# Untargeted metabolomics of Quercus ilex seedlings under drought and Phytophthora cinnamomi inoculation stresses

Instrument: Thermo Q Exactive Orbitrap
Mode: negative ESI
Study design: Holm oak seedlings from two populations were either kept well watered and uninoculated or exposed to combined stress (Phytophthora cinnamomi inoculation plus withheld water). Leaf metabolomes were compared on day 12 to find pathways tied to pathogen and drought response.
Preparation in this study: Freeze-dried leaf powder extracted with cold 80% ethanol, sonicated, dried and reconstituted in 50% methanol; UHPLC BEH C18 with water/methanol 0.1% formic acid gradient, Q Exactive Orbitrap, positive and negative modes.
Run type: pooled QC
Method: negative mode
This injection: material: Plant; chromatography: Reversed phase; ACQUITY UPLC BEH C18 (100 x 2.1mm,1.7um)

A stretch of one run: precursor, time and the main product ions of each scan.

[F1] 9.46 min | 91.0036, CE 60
{52.010, 868}|{52.443, 793}|{53.496, 883}|{58.789, 824}|{59.270, 975}|{62.112, 837}|{62.146, 980}|{62.684, 913}|
{66.514, 999}

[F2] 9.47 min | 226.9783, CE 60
{62.964, 39}|{68.996, 999}|{70.999, 35}|{78.959, 799}|{86.994, 96}|{102.989, 266}|{112.986, 319}|{126.906, 23}|
{130.984, 330}|{136.932, 314}|{158.979, 129}|{164.927, 174}|{180.922, 120}

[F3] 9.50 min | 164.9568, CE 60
{78.959, 999}|{96.970, 506}

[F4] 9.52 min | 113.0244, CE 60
{68.996, 999}

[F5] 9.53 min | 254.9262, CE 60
{78.959, 999}|{186.939, 275}

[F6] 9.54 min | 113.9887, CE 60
{68.996, 999}|{69.999, 966}|{113.989, 49}

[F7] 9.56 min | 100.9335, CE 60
{73.030, 6}|{83.931, 160}|{100.934, 999}

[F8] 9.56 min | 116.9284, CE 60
{99.926, 932}|{100.926, 21}|{116.929, 999}

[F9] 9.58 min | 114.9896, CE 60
{68.996, 999}|{69.999, 30}|{97.931, 212}|{99.926, 47}|{114.990, 24}

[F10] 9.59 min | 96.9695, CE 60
{78.959, 999}|{96.970, 90}

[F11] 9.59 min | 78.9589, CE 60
{62.964, 7}|{78.959, 999}

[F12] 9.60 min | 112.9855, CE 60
{68.996, 999}|{112.986, 25}

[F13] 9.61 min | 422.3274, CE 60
{78.964, 619}|{85.011, 635}|{95.912, 627}|{172.819, 776}|{185.843, 762}|{203.885, 847}|{299.902, 848}|{351.732, 999}

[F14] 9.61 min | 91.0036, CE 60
{51.150, 818}|{52.274, 914}|{59.502, 886}|{64.426, 840}|{65.206, 999}|{65.720, 978}|{66.444, 912}

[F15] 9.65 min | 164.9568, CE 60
{78.959, 999}|{96.970, 513}

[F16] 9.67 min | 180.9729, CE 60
{68.996, 999}|{84.991, 20}|{86.986, 213}|{112.986, 482}

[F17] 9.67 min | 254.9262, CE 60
{78.959, 999}|{79.957, 22}|{112.986, 24}|{186.939, 280}

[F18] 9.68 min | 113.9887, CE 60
{68.996, 999}|{69.999, 925}|{113.989, 44}

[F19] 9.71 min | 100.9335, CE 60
{83.931, 192}|{100.934, 999}

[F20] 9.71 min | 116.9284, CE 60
{99.926, 947}|{100.926, 24}|{116.929, 999}

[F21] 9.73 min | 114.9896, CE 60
{68.996, 999}|{69.999, 29}|{97.931, 199}|{99.926, 45}|{114.990, 25}

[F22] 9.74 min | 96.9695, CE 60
{78.959, 999}|{96.970, 86}

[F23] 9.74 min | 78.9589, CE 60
{62.964, 6}|{78.959, 999}

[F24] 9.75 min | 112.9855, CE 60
{68.996, 999}|{112.986, 26}

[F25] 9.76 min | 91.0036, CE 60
{52.371, 999}|{67.669, 865}

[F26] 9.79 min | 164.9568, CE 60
{78.959, 999}|{96.970, 519}

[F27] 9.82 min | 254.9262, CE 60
{78.959, 999}|{186.939, 289}

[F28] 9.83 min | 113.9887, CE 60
{68.996, 999}|{69.999, 961}|{97.931, 20}|{113.989, 52}

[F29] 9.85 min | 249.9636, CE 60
{58.991, 69}|{60.987, 273}|{61.988, 28}|{68.996, 999}|{69.999, 362}|{78.959, 28}|{104.139, 23}|{112.986, 465}|
{113.989, 463}|{135.976, 23}|{154.974, 223}|{155.978, 245}

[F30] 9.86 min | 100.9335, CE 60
{83.931, 185}|{100.934, 999}

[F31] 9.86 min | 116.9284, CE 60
{99.926, 899}|{100.926, 24}|{116.929, 999}

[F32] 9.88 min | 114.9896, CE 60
{68.996, 999}|{69.999, 27}|{97.931, 219}|{99.926, 47}|{114.990, 32}

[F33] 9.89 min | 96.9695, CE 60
{78.959, 999}|{96.970, 90}

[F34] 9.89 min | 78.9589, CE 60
{62.964, 9}|{78.959, 999}

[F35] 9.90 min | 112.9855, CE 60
{68.996, 999}|{112.986, 24}

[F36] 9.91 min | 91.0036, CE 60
{53.456, 752}|{62.233, 896}|{67.462, 917}|{81.409, 974}|{83.417, 893}|{85.874, 999}

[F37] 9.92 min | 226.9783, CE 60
{62.964, 36}|{68.996, 999}|{70.999, 40}|{78.959, 799}|{86.994, 99}|{102.989, 328}|{112.986, 307}|{114.989, 25}|
{130.984, 327}|{136.932, 323}|{158.979, 140}|{164.927, 138}|{180.922, 150}

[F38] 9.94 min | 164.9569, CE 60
{78.959, 999}|{96.970, 489}

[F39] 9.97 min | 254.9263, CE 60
{78.959, 999}|{112.986, 20}|{186.939, 267}

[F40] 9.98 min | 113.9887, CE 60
{68.996, 999}|{69.999, 991}|{113.989, 47}

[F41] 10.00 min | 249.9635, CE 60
{58.992, 75}|{60.987, 316}|{68.996, 999}|{69.999, 331}|{112.986, 445}|{113.989, 488}|{154.974, 223}|{155.977, 262}

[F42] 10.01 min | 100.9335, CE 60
{83.931, 172}|{98.932, 6}|{100.934, 999}

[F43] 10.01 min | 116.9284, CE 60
{99.926, 906}|{100.926, 29}|{116.929, 999}

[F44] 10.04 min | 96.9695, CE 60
{78.959, 999}|{96.970, 90}

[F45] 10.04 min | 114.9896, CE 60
{68.996, 999}|{69.999, 26}|{97.931, 182}|{99.926, 56}|{114.990, 26}

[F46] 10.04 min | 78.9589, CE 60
{62.964, 7}|{78.959, 999}

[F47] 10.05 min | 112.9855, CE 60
{68.996, 999}|{112.986, 25}

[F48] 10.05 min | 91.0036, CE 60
{58.320, 846}|{64.406, 939}|{64.732, 997}|{79.646, 999}

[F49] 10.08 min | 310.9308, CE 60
{79.957, 114}|{118.966, 93}|{119.050, 37}|{133.066, 172}|{146.961, 104}|{174.956, 107}|{183.012, 194}|{184.020, 21}|
{197.028, 999}|{198.036, 153}|{211.044, 24}

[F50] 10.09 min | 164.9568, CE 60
{78.959, 999}|{96.970, 508}

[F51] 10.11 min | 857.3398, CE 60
{112.986, 999}|{148.901, 23}|{634.238, 35}|{842.388, 35}

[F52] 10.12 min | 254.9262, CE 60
{78.959, 999}|{112.986, 29}|{186.939, 285}

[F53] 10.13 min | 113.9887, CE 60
{68.996, 999}|{69.999, 950}|{113.989, 47}

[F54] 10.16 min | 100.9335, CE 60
{83.931, 170}|{100.934, 999}

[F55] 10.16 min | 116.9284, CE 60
{99.926, 907}|{100.926, 32}|{116.929, 999}

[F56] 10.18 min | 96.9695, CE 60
{78.959, 999}|{96.970, 87}

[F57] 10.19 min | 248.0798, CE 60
{58.991, 25}|{60.987, 174}|{68.996, 748}|{78.959, 47}|{79.957, 923}|{80.965, 35}|{108.022, 92}|{112.986, 487}|
{148.053, 49}|{152.021, 25}|{154.974, 269}|{155.989, 56}|{171.984, 69}|{176.994, 69}|{184.002, 999}|{191.010, 57}|
{223.077, 49}|{248.080, 579}

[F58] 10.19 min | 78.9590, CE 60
{62.964, 8}|{78.959, 999}

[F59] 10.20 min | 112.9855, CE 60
{68.996, 999}|{112.986, 26}

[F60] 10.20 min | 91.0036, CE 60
{53.064, 999}|{54.565, 902}|{56.798, 871}|{60.499, 909}|{72.985, 983}

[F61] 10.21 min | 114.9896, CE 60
{68.996, 999}|{69.999, 32}|{97.931, 165}|{99.926, 51}|{114.990, 27}

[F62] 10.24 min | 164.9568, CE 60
{78.959, 999}|{96.970, 502}

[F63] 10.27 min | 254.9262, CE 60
{78.959, 999}|{186.939, 300}
